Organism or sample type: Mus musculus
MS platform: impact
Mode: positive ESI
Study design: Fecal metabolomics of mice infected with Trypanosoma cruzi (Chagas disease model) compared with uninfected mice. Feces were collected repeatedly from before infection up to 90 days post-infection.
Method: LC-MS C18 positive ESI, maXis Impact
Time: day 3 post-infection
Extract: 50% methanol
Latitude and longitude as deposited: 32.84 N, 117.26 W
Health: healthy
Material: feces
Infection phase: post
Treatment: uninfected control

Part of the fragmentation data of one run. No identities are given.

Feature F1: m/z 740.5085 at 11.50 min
117.0954 (50); 175.1362 (49); 186.1270 (36); 380.2479 (42); 389.2522 (35)
402.2637 (41); 409.2692 (45); 431.2785 (48); 433.2792 (46); 438.2903 (49)
447.2924 (43); 460.3032 (58); 467.3100 (48); 489.3217 (57); 489.8228 (32)
496.3306 (37); 505.3318 (43); 518.3497 (34); 525.3530 (31); 547.3625 (37)
563.3755 (37); 621.4161 (33); 720.8244 (104); 721.1628 (110); 721.4941 (68)
723.4877 (33); 737.5001 (55); 740.5079 (999)

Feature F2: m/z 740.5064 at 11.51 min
99.0859 (37); 117.0954 (52); 175.1362 (40); 233.1772 (40); 373.2416 (34)
380.2487 (41); 389.2507 (37); 409.2703 (47); 431.2819 (62); 433.2769 (39)
438.2896 (60); 447.2920 (47); 460.3018 (47); 460.8081 (34); 467.3091 (56)
489.3233 (38); 491.3206 (35); 496.3306 (36); 505.3344 (41); 525.3502 (44)
547.3658 (37); 563.3787 (47); 621.4141 (36); 679.4577 (44); 720.8281 (76)
721.1617 (70); 737.4986 (51); 740.5081 (999)

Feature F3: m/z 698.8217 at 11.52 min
87.0496 (232); 99.0847 (342); 115.0793 (328); 117.0953 (781); 157.1098 (241)
157.1250 (395); 175.1363 (606); 186.1270 (346); 233.1777 (351); 313.1996 (294)
331.2104 (263); 351.2273 (333); 371.2410 (290); 380.2466 (384); 389.2514 (783)
409.2686 (584); 438.2881 (759); 438.7893 (308); 447.2930 (999); 467.3102 (632)
496.3306 (550); 505.3335 (793); 506.3365 (241); 525.3500 (448); 554.3726 (293)
563.3771 (780); 621.4173 (794); 679.4579 (837)

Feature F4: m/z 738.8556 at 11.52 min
117.0953 (735); 175.1354 (498); 186.1263 (376); 375.2349 (341); 380.2475 (433)
389.2542 (364); 409.2668 (337); 431.2791 (389); 433.2771 (343); 438.2894 (380)
447.2907 (579); 460.3043 (392); 467.3109 (468); 489.3216 (444); 491.3203 (455)
496.3300 (389); 505.3315 (400); 518.3437 (350); 563.3744 (339); 665.4414 (439)
679.4589 (438); 720.8226 (383); 735.4995 (799); 735.8356 (999); 736.1731 (477)
736.4899 (513); 736.7367 (422); 736.9935 (345)

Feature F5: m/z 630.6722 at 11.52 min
117.0952 (23); 133.0910 (24); 226.9516 (46); 363.1964 (25); 371.2533 (25)
380.2464 (34); 409.2718 (33); 431.2800 (31); 438.2901 (37); 447.2916 (24)
454.2828 (26); 467.3061 (63); 467.8141 (38); 483.3024 (36); 490.3134 (25)
496.3377 (39); 496.8327 (25); 512.3312 (31); 518.3428 (31); 525.3494 (48)
526.3442 (24); 547.8652 (23); 554.3710 (23); 555.3632 (25); 583.3935 (29)
621.4180 (47); 628.4029 (33); 630.6724 (999)

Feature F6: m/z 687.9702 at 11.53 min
117.0954 (999); 157.1276 (421); 175.1366 (752); 186.1270 (396); 432.2756 (374)
438.2910 (497); 446.2812 (386); 447.2945 (572); 461.2939 (415); 496.3300 (537)
505.3331 (425); 525.3513 (468); 533.3470 (419); 555.3646 (398); 562.3748 (382)
563.3878 (456); 585.3680 (396); 667.4427 (827); 670.1981 (582); 679.4514 (552)
684.4521 (421); 685.2071 (421); 685.4641 (497); 685.7053 (650); 685.9524 (676)
686.1221 (495); 686.2094 (429); 686.4559 (762)

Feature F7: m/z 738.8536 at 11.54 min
117.0953 (999); 157.1258 (483); 175.1357 (620); 233.1771 (467); 389.2510 (548)
402.2623 (518); 409.2674 (618); 431.2814 (792); 433.2764 (545); 438.2876 (774)
447.2937 (799); 460.3026 (640); 467.3116 (539); 489.3207 (778); 496.3331 (567)
505.3321 (689); 518.3460 (841); 525.3496 (579); 547.3635 (550); 621.4146 (569)
665.4435 (534); 679.4619 (790); 723.4866 (622); 735.4994 (584); 735.8341 (679)
736.1721 (470); 736.4908 (583); 736.7402 (463)

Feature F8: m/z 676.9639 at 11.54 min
99.0865 (396); 117.0939 (656); 157.1264 (405); 175.1349 (378); 391.2347 (366)
409.2647 (420); 417.2603 (425); 432.2711 (330); 439.2800 (357); 461.2899 (330)
468.2994 (320); 476.2984 (317); 497.3172 (320); 525.3480 (320); 526.3417 (323)
534.3453 (332); 541.3436 (329); 562.3668 (356); 570.3707 (417); 613.3986 (336)
621.4138 (318); 623.4017 (428); 641.9288 (315); 674.4484 (667); 674.6991 (999)
674.9509 (455); 675.2066 (450); 675.4451 (496)

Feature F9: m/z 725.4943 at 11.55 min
117.0950 (64); 175.1356 (51); 233.1780 (53); 380.2469 (70); 389.2542 (67)
409.2673 (91); 438.2881 (110); 447.2919 (90); 467.3057 (79); 467.8083 (60)
496.3292 (97); 496.8283 (58); 505.3352 (89); 525.3500 (69); 525.8484 (51)
563.3744 (71); 621.4186 (66); 679.4601 (76); 706.1480 (441); 706.4822 (500)
706.8178 (282); 707.1527 (116); 721.4927 (57); 721.8278 (209); 722.1655 (100)
722.2247 (57); 722.4842 (86); 725.4946 (999)

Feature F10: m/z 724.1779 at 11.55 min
117.0955 (53); 175.1360 (55); 186.1281 (43); 389.2533 (53); 409.2657 (92)
438.2891 (87); 447.2911 (95); 467.3089 (91); 467.8090 (47); 496.3320 (70)
505.3327 (78); 525.3503 (67); 554.3702 (41); 563.3741 (89); 621.4196 (84)
679.4562 (83); 706.1474 (326); 706.4833 (284); 706.8176 (151); 707.1551 (61)
720.8235 (629); 721.1590 (999); 721.4930 (624); 721.8309 (310); 721.9716 (42)
722.1598 (138); 722.2297 (62); 722.4824 (67)

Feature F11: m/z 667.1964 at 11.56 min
99.0856 (47); 117.0950 (46); 226.9532 (73); 381.2353 (43); 409.2683 (49)
417.2659 (59); 438.2892 (54); 446.2862 (51); 447.2929 (45); 453.2919 (45)
467.3122 (49); 468.2980 (61); 475.3105 (59); 482.3115 (45); 496.3311 (71)
497.3207 (44); 504.3175 (45); 511.3341 (49); 526.3427 (50); 533.3461 (66)
554.3742 (48); 591.3926 (45); 621.4185 (44); 663.6883 (125); 663.9371 (126)
664.1907 (78); 664.4450 (68); 667.1959 (999)

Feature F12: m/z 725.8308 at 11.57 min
87.0489 (36); 117.0951 (57); 175.1350 (42); 186.1275 (32); 351.2263 (40)
380.2470 (58); 389.2505 (59); 409.2672 (91); 409.7693 (44); 438.2891 (93)
438.7897 (42); 447.2914 (82); 467.3097 (88); 467.8123 (41); 496.3300 (78)
496.8327 (48); 505.3356 (57); 525.3523 (63); 525.8538 (41); 554.3738 (36)
563.3717 (62); 621.4164 (63); 679.4587 (55); 706.1485 (241); 706.4836 (261)
706.8170 (151); 707.1532 (57); 725.8306 (999)

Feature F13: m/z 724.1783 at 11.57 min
117.0952 (123); 175.1356 (95); 186.1272 (87); 233.1786 (76); 380.2472 (130)
389.2496 (130); 409.2690 (153); 438.2886 (189); 438.7920 (75); 447.2922 (160)
467.3100 (177); 467.8083 (82); 496.3309 (154); 496.8299 (94); 505.3324 (167)
525.3484 (109); 563.3750 (133); 621.4178 (112); 679.4547 (150); 706.1503 (366)
706.4825 (439); 706.8170 (163); 720.8250 (673); 721.1601 (999); 721.4933 (711)
721.8292 (345); 722.1622 (121); 722.4842 (109)

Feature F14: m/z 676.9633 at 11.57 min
87.0497 (374); 117.0954 (778); 133.0899 (754); 389.2499 (430); 410.2570 (542)
439.2814 (475); 447.2862 (397); 454.2814 (418); 475.3025 (520); 490.3140 (372)
496.3216 (386); 497.3146 (388); 525.3526 (362); 526.3420 (453); 533.3492 (406)
540.3514 (512); 555.3606 (510); 577.3759 (430); 579.3748 (404); 591.3879 (374)
613.3990 (395); 613.9066 (407); 674.2023 (406); 674.4497 (999); 674.7037 (505)
674.9404 (622); 675.2076 (395); 675.4490 (616)

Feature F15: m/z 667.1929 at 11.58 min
117.0955 (66); 226.9537 (73); 367.2188 (37); 388.2420 (48); 395.2509 (43)
417.2625 (51); 432.2719 (40); 439.2787 (39); 446.2877 (38); 453.2953 (63)
475.3050 (63); 482.3161 (39); 497.3200 (39); 504.3284 (64); 505.3343 (44)
511.3387 (53); 519.3387 (39); 525.3522 (39); 533.3440 (61); 555.3663 (38)
562.3678 (42); 584.8868 (39); 627.4186 (37); 651.4281 (41); 663.6957 (74)
663.9429 (69); 664.1924 (38); 667.1951 (999)

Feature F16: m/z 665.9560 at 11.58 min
117.0952 (294); 133.0895 (275); 158.9674 (255); 175.1356 (210); 226.9517 (551)
409.2690 (296); 446.2859 (295); 447.2930 (239); 461.2904 (241); 496.3297 (235)
504.3288 (214); 519.3361 (227); 533.3422 (351); 540.3569 (268); 555.3627 (230)
562.3706 (265); 583.4005 (232); 591.8914 (235); 663.4405 (765); 663.6922 (946)
663.9424 (999); 664.1917 (373); 664.4391 (293); 665.9514 (431)

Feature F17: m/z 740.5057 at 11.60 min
117.0954 (42); 175.1360 (26); 380.2475 (25); 389.2543 (24); 402.2592 (30)
409.2677 (37); 431.2800 (43); 433.2757 (33); 438.2897 (40); 447.2918 (36)
460.3025 (43); 467.3097 (47); 489.3229 (41); 489.8263 (27); 496.3313 (41)
505.3322 (28); 518.3422 (33); 525.3503 (32); 547.3621 (34); 549.3571 (24)
563.3743 (31); 607.4019 (27); 621.4167 (34); 665.4447 (36); 679.4584 (37)
723.4828 (37); 737.4974 (44); 740.5059 (999)

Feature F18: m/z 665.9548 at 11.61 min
115.0807 (584); 117.0943 (635); 133.0893 (537); 157.1258 (494); 175.1346 (526)
226.9531 (961); 380.2454 (501); 389.2482 (505); 417.2640 (555); 446.2834 (423)
453.2930 (619); 467.8103 (421); 475.3003 (410); 497.3142 (443); 504.3321 (485)
504.8254 (409); 505.3346 (460); 519.3286 (578); 525.3531 (526); 526.3466 (434)
554.3699 (566); 562.3701 (660); 613.4044 (412); 663.4394 (940); 663.6927 (881)
663.9402 (999); 664.4360 (512); 665.9516 (869)

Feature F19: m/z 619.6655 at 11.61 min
117.0974 (35); 186.1275 (27); 216.9260 (29); 226.9506 (31); 377.2078 (32)
380.2449 (45); 389.2502 (32); 409.2650 (43); 409.7709 (28); 431.2780 (27)
438.2909 (53); 447.2975 (26); 467.3074 (51); 467.8111 (30); 468.3187 (28)
496.3284 (62); 496.8294 (32); 519.3369 (25); 525.3350 (25); 526.3408 (33)
548.8512 (28); 554.8852 (31); 573.3617 (42); 609.3721 (26); 617.4064 (56)
617.9044 (78); 619.6635 (999)

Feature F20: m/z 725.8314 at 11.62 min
117.0956 (41); 157.1085 (24); 175.1362 (35); 186.1271 (27); 233.1778 (25)
371.2416 (25); 380.2470 (55); 389.2507 (46); 409.2691 (81); 409.7704 (31)
438.2877 (83); 438.7918 (42); 447.2929 (67); 467.3096 (83); 467.8107 (46)
496.3303 (74); 496.8309 (38); 505.3351 (56); 525.3511 (55); 525.8529 (33)
554.3716 (47); 554.8724 (26); 563.3747 (48); 621.4166 (56); 679.4578 (64)
706.1506 (48); 706.4836 (52); 725.8315 (999)

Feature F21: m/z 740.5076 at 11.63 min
117.0953 (31); 373.2390 (28); 375.2373 (26); 380.2466 (24); 389.2519 (28)
402.2605 (41); 409.2682 (40); 431.2813 (38); 433.2770 (33); 438.2897 (45)
447.2929 (35); 460.3021 (38); 467.3110 (41); 489.3221 (46); 491.3198 (25)
496.3312 (38); 505.3338 (30); 518.3423 (34); 525.3527 (27); 547.3631 (31)
563.3759 (27); 607.4038 (25); 621.4175 (29); 665.4428 (30); 679.4591 (38)
723.4859 (36); 737.4995 (44); 740.5073 (999)

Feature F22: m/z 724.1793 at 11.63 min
117.0953 (523); 157.1253 (297); 175.1371 (416); 186.1266 (321); 233.1780 (386)
313.1993 (279); 380.2482 (541); 389.2522 (610); 409.2679 (775); 409.7706 (377)
438.2882 (953); 438.7909 (377); 447.2924 (785); 467.3092 (999); 467.8113 (380)
496.3312 (687); 496.8305 (407); 505.3347 (791); 525.3507 (659); 525.8542 (381)
554.3708 (446); 563.3764 (667); 621.4179 (730); 679.4587 (840); 680.4616 (314)
720.8259 (440); 721.1592 (658); 721.4962 (392)

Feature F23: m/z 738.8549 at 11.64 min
117.0950 (712); 157.1262 (446); 175.1364 (681); 389.2522 (629); 402.2612 (757)
409.2664 (712); 431.2809 (933); 433.2768 (704); 438.2885 (999); 447.2940 (897)
460.3003 (942); 467.3083 (819); 489.3210 (798); 491.3192 (732); 496.3286 (579)
505.3333 (729); 518.3450 (697); 525.3493 (549); 547.3615 (600); 549.3582 (442)
563.3751 (555); 621.4164 (656); 665.4415 (626); 679.4579 (720); 723.4828 (694)
736.4856 (442); 736.7396 (669); 736.9884 (604)

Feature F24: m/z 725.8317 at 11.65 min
117.0956 (39); 175.1368 (34); 186.1273 (22); 313.2009 (26); 351.2272 (28)
380.2475 (48); 380.7500 (22); 389.2512 (52); 409.2690 (68); 409.7690 (27)
438.2886 (77); 438.7905 (35); 447.2942 (65); 467.3105 (79); 467.8109 (36)
496.3305 (71); 496.8321 (42); 505.3350 (56); 525.3521 (59); 525.8523 (33)
554.3707 (38); 554.8740 (27); 563.3761 (52); 583.3947 (26); 621.4184 (58)
679.4592 (63); 680.4594 (23); 725.8320 (999)

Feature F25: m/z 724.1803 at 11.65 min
117.0954 (637); 175.1371 (543); 186.1281 (424); 233.1782 (314); 313.1999 (308)
351.2246 (304); 371.2430 (322); 380.2482 (618); 389.2520 (707); 409.2691 (919)
409.7705 (298); 438.2899 (999); 438.7906 (367); 447.2932 (888); 467.3103 (965)
467.8123 (524); 496.3323 (807); 496.8340 (414); 505.3356 (859); 525.3512 (617)
525.8538 (392); 554.3725 (498); 563.3759 (722); 583.3928 (341); 621.4168 (799)
679.4606 (951); 680.4618 (336); 721.1638 (363)

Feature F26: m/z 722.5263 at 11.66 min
117.0954 (571); 175.1367 (400); 186.1279 (331); 313.2004 (263); 351.2280 (333)
371.2426 (241); 380.2483 (642); 389.2530 (622); 409.2674 (789); 409.7717 (327)
438.2882 (999); 438.7906 (422); 447.2942 (792); 467.3104 (956); 467.8111 (500)
496.3314 (905); 496.8328 (463); 505.3343 (699); 525.3522 (746); 525.8526 (259)
554.3716 (523); 554.8745 (300); 563.3760 (547); 583.3927 (340); 621.4189 (653)
679.4595 (730); 680.4621 (298); 720.8276 (246)

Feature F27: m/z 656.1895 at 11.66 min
117.0965 (36); 133.0893 (35); 381.2375 (37); 403.2457 (30); 410.2557 (38)
417.2673 (35); 424.2718 (51); 439.2807 (38); 446.2904 (36); 447.2910 (31)
453.2973 (39); 461.2943 (46); 467.3082 (40); 475.3013 (30); 496.3326 (31)
497.3221 (30); 504.3263 (32); 511.3384 (31); 518.3377 (29); 519.3284 (39)
533.3456 (36); 540.3541 (38); 547.3559 (31); 555.3549 (36); 569.3806 (41)
652.6867 (46); 652.9350 (29); 656.1895 (999)

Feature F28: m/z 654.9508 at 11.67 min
117.0969 (419); 133.0905 (415); 226.9565 (350); 366.2304 (396); 402.2598 (338)
403.2474 (330); 409.2688 (425); 424.2745 (443); 431.2818 (399); 439.2816 (384)
446.2850 (400); 453.2937 (463); 468.2942 (453); 482.8145 (341); 489.3215 (361)
511.3265 (325); 526.3397 (346); 533.3472 (447); 540.3621 (381); 547.3713 (356)
569.3703 (335); 598.4008 (328); 606.4026 (373); 621.4117 (366); 637.4077 (331)
652.4376 (999); 652.6859 (686); 652.9407 (650)

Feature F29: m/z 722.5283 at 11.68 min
117.0957 (575); 175.1369 (396); 186.1273 (318); 233.1774 (259); 313.2014 (333)
351.2262 (301); 371.2435 (279); 380.2475 (632); 389.2520 (631); 409.2689 (925)
409.7696 (375); 438.2888 (935); 438.7918 (419); 447.2946 (896); 467.3113 (999)
467.8122 (503); 496.3309 (961); 496.8343 (471); 505.3346 (747); 525.3522 (710)
525.8530 (366); 554.3722 (558); 554.8739 (299); 563.3765 (657); 583.3934 (355)
621.4177 (764); 679.4603 (855); 680.4623 (276)

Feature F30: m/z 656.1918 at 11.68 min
117.0963 (48); 395.2515 (30); 402.2588 (46); 409.2652 (31); 410.2581 (28)
417.2668 (29); 424.2783 (33); 432.2774 (28); 438.2879 (35); 446.2908 (28)
447.2914 (28); 453.2914 (53); 461.2944 (33); 467.3139 (27); 482.3174 (35)
490.3150 (28); 504.3270 (33); 505.3319 (31); 511.3372 (38); 533.3451 (35)
554.3751 (27); 562.3648 (31); 569.3768 (31); 583.3931 (29); 598.4100 (30)
606.3979 (32); 652.9365 (40); 656.1889 (999)

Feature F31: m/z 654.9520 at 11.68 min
117.0931 (659); 151.0873 (705); 175.1355 (530); 419.2622 (515); 424.2687 (522)
432.2684 (530); 438.2891 (571); 446.2881 (555); 453.2926 (743); 467.3092 (804)
482.3171 (986); 511.8338 (507); 519.3325 (583); 525.3514 (619); 526.3455 (629)
533.3505 (540); 534.3459 (550); 540.3566 (700); 554.3680 (586); 555.3693 (637)
569.3687 (624); 583.3920 (522); 593.3879 (507); 651.4330 (578); 652.4382 (989)
652.6866 (690); 652.9346 (611); 653.1846 (999)

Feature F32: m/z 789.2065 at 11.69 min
99.0856 (34); 117.0955 (36); 157.1269 (33); 175.1354 (27); 388.2464 (24)
409.2698 (35); 438.2887 (34); 446.2856 (39); 447.2897 (38); 467.3101 (39)
475.3073 (46); 496.3285 (27); 504.3291 (34); 505.3339 (24); 525.3527 (34)
533.3505 (26); 562.3700 (29); 591.3893 (33); 620.4095 (27); 637.4154 (25)
679.4573 (25); 725.4974 (30); 725.8341 (27); 737.4980 (29); 740.1738 (45)
740.5085 (50); 740.8430 (27); 789.2068 (999)

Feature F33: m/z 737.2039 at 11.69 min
117.0959 (919); 175.1366 (568); 186.1267 (450); 373.2393 (506); 380.2462 (645)
389.2511 (490); 402.2596 (841); 409.2679 (798); 431.2816 (919); 431.7848 (573)
433.2780 (648); 438.2893 (891); 447.2947 (804); 460.3029 (800); 467.3104 (999)
489.3224 (851); 491.3193 (471); 496.3305 (813); 505.3337 (644); 518.3452 (821)
525.3523 (644); 547.3632 (493); 576.3837 (469); 607.4006 (521); 621.4182 (545)
665.4432 (547); 679.4568 (675); 723.4841 (586)

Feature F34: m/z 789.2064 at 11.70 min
99.0857 (26); 117.0954 (39); 157.1244 (25); 175.1371 (35); 380.2473 (27)
388.2444 (32); 405.2509 (26); 409.2679 (32); 417.2679 (36); 438.2907 (36)
446.2839 (33); 447.2963 (33); 467.3105 (28); 475.3080 (38); 496.3337 (28)
504.3307 (34); 505.3340 (30); 533.3510 (38); 562.3705 (32); 563.3765 (33)
679.4601 (29); 695.4567 (32); 725.8339 (30); 737.5021 (31); 740.1758 (27)
740.5085 (50); 740.8401 (36); 789.2060 (999)

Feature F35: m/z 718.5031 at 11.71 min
99.0849 (236); 117.0956 (770); 157.1084 (236); 157.1255 (358); 175.1363 (603)
186.1280 (358); 233.1766 (386); 313.2022 (296); 380.2483 (532); 389.2524 (636)
409.2696 (545); 438.2885 (758); 438.7920 (286); 447.2934 (999); 467.3101 (730)
467.8139 (291); 496.3325 (587); 496.8334 (251); 505.3353 (702); 525.3521 (540)
554.3725 (345); 563.3751 (596); 583.3937 (272); 621.4193 (699); 679.4593 (672)
714.7281 (242); 714.9793 (517); 715.2260 (329)

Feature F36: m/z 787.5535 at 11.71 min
115.0806 (531); 117.0957 (834); 175.1371 (768); 186.1281 (547); 233.1786 (608)
388.2452 (594); 389.2535 (603); 405.2484 (534); 409.2670 (615); 417.2661 (621)
438.2901 (807); 446.2880 (999); 447.2937 (789); 467.3105 (852); 475.3078 (832)
496.8312 (533); 504.3319 (723); 505.3322 (739); 525.3553 (784); 533.3478 (556)
562.3686 (820); 563.3761 (621); 621.4208 (723); 679.4582 (677); 737.5062 (624)
740.1737 (948); 740.5027 (981); 740.8411 (810)

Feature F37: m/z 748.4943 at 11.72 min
725.4985 (920); 725.8324 (999); 726.1666 (737); 726.5007 (350); 726.8367 (157)
727.1653 (53); 744.8432 (74); 745.1746 (81); 745.5106 (77); 745.8430 (36)
746.1730 (32)

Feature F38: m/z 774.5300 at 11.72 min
117.0958 (36); 175.1370 (31); 366.2348 (37); 380.2500 (37); 389.2483 (37)
395.2537 (41); 409.2685 (41); 419.2607 (38); 424.2720 (41); 438.2933 (41)
447.2922 (47); 453.2919 (57); 467.3112 (65); 482.3155 (56); 496.3325 (44)
496.8338 (29); 505.3323 (32); 511.3358 (43); 525.3506 (30); 540.3597 (46)
569.3803 (34); 621.4212 (37); 679.4609 (33); 725.4991 (115); 725.8328 (128)
726.1664 (68); 726.5030 (51); 774.5312 (999)

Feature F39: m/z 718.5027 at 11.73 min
99.0850 (282); 117.0957 (823); 157.1261 (333); 175.1367 (628); 186.1268 (343)
233.1773 (432); 351.2268 (388); 380.2475 (551); 389.2525 (764); 409.2681 (729)
409.7699 (294); 438.2892 (999); 438.7913 (391); 447.2942 (924); 467.3098 (877)
467.8124 (390); 496.3315 (775); 496.8338 (380); 505.3340 (883); 525.3509 (654)
554.3725 (423); 563.3770 (778); 583.3948 (329); 621.4188 (814); 679.4596 (899)
714.7270 (285); 714.9771 (430); 715.2286 (451)

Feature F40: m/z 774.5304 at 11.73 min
99.0856 (30); 117.0955 (39); 157.1264 (34); 175.1360 (29); 395.2532 (48)
409.2662 (37); 419.2642 (33); 424.2741 (47); 438.2881 (50); 447.2938 (39)
453.2933 (40); 467.3097 (55); 482.3149 (45); 482.8168 (32); 496.3308 (49)
505.3351 (30); 511.3369 (37); 525.3514 (31); 540.3560 (43); 569.3798 (37)
621.4155 (38); 679.4595 (31); 725.4962 (85); 725.8329 (140); 726.1676 (81)
726.4974 (33); 737.5008 (34); 774.5310 (999)

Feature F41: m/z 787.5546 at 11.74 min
117.0963 (999); 157.1267 (596); 175.1366 (563); 233.1788 (573); 389.2518 (563)
409.2651 (488); 446.2871 (706); 446.7874 (498); 447.2950 (570); 467.3073 (566)
475.3069 (656); 496.3317 (672); 504.3281 (619); 505.3346 (670); 518.3394 (482)
525.3491 (636); 533.3485 (758); 563.3762 (673); 621.4133 (512); 679.4644 (630)
725.8289 (474); 737.5004 (568); 740.1766 (850); 740.5052 (694); 753.4965 (493)
767.5167 (490); 784.1979 (535); 784.5346 (570)

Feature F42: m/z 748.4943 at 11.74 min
438.2911 (28); 725.4984 (985); 725.8328 (999); 726.1664 (674); 726.5014 (369)
726.8356 (150); 727.1723 (52); 744.5033 (29); 744.8407 (115); 745.1749 (154)
745.5140 (91); 745.8453 (58); 746.1647 (29)

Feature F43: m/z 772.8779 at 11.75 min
99.0855 (354); 117.0952 (497); 175.1369 (310); 380.2477 (341); 389.2526 (338)
395.2513 (315); 409.2680 (524); 424.2746 (466); 438.2890 (448); 447.2943 (315)
453.2928 (418); 467.3081 (447); 477.3071 (303); 482.3159 (404); 496.3301 (292)
511.3351 (378); 535.3455 (294); 540.3525 (425); 563.3770 (316); 679.4565 (414)
709.4673 (346); 725.4975 (749); 725.8329 (999); 726.1665 (573); 726.5041 (405)
737.5059 (352); 767.5120 (448); 769.8599 (394)

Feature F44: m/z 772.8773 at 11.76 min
99.0861 (240); 117.0957 (426); 157.1257 (251); 175.1373 (266); 380.2493 (235)
389.2501 (301); 409.2667 (366); 424.2742 (375); 438.2894 (391); 453.2937 (433)
467.3138 (366); 482.3161 (292); 496.3310 (308); 505.3365 (253); 511.3365 (341)
525.3507 (295); 540.3578 (312); 569.3789 (346); 621.4172 (280); 651.4299 (295)
679.4598 (317); 725.4977 (758); 725.8309 (999); 726.1637 (635); 726.4996 (328)
737.5024 (304); 767.5132 (323); 769.8610 (289)

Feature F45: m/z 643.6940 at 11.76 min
117.0943 (298); 402.2578 (326); 424.2712 (308); 438.2917 (407); 447.2990 (277)
467.3097 (282); 467.8154 (402); 468.3002 (518); 489.3245 (350); 496.3241 (320)
497.3284 (279); 504.3302 (295); 505.3334 (406); 512.3251 (285); 518.3407 (381)
519.3345 (305); 525.3492 (425); 548.3636 (305); 554.3759 (317); 562.3653 (298)
569.3735 (308); 583.3972 (468); 612.4053 (275); 640.4116 (813); 640.9103 (999)
641.4224 (633); 641.6777 (628); 641.9191 (447)

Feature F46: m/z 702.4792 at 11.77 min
87.0484 (237); 99.0855 (247); 117.0945 (407); 175.1363 (241); 197.1163 (212)
226.9550 (999); 371.2428 (214); 389.2515 (213); 429.2840 (218); 438.2892 (282)
438.7968 (298); 447.2920 (216); 467.3101 (260); 468.3053 (237); 496.3326 (253)
504.3224 (212); 525.3516 (208); 554.3683 (208); 554.8693 (347); 563.3796 (363)
667.4313 (210); 679.4551 (219); 698.9493 (378); 699.4498 (430); 699.9637 (568)
700.2123 (519); 700.4625 (446); 700.7197 (279)

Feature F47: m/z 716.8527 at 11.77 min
99.0854 (157); 117.0955 (371); 157.1265 (143); 175.1367 (273); 186.1265 (224)
233.1780 (164); 313.2010 (156); 351.2311 (156); 380.2470 (299); 389.2514 (382)
409.2686 (487); 438.2875 (417); 438.7941 (153); 447.2938 (428); 467.3100 (441)
467.8129 (224); 496.3314 (414); 496.8374 (174); 505.3326 (338); 525.3527 (350)
554.3727 (229); 563.3773 (205); 621.4177 (285); 679.4626 (303); 714.4748 (636)
714.7265 (999); 714.9783 (843); 715.2298 (419)

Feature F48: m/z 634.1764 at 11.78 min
90.9804 (24); 158.9676 (111); 175.1365 (30); 226.9545 (325); 405.2471 (26)
409.2661 (26); 446.2841 (45); 447.2930 (41); 460.3085 (50); 461.7949 (31)
467.3146 (24); 489.3208 (32); 496.3340 (31); 497.3262 (37); 504.3292 (42)
519.3384 (24); 520.3289 (25); 533.3441 (41); 540.3616 (27); 540.8593 (31)
591.3939 (27); 593.3834 (29); 620.4124 (28); 630.6717 (65); 630.9183 (41)
631.4007 (121); 632.4072 (44); 634.1766 (999)

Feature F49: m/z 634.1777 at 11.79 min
90.9814 (31); 117.0978 (31); 158.9672 (103); 175.1365 (28); 226.9543 (234)
362.9274 (29); 388.2460 (32); 402.2597 (31); 403.2433 (29); 405.2470 (30)
409.2664 (32); 467.3047 (39); 475.3053 (32); 482.3128 (28); 489.3218 (33)
495.3276 (27); 496.3192 (27); 504.3348 (28); 504.8305 (29); 526.3456 (25)
540.8416 (27); 547.3568 (27); 554.8774 (28); 577.3757 (28); 631.1725 (31)
631.4034 (139); 632.4073 (33); 634.1757 (999)

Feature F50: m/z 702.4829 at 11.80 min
99.0838 (308); 117.0953 (625); 133.0891 (355); 175.1369 (456); 226.9529 (999)
233.1760 (320); 366.2285 (330); 409.2671 (591); 409.7720 (299); 432.2704 (301)
439.2775 (358); 467.3031 (452); 467.8065 (273); 475.3071 (339); 482.8198 (291)
496.3285 (460); 548.3535 (399); 583.3946 (301); 641.4368 (325); 679.4500 (320)
681.9646 (654); 698.9492 (470); 699.4648 (608); 699.9664 (423); 700.2081 (462)
700.4645 (477); 700.7133 (438); 702.4827 (322)

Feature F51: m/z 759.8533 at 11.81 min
117.0955 (55); 186.1274 (35); 389.2495 (39); 402.2576 (43); 409.2686 (47)
431.2811 (57); 433.2813 (32); 438.2884 (49); 447.2969 (41); 460.2987 (43)
460.8047 (41); 467.3135 (53); 467.8137 (32); 489.3184 (32); 496.3307 (54)
505.3355 (36); 518.3471 (48); 525.3516 (38); 563.3752 (37); 621.4162 (42)
665.4427 (37); 679.4601 (40); 723.4841 (32); 737.4966 (45); 740.1758 (88)
740.5132 (110); 740.8434 (79); 759.8549 (999)
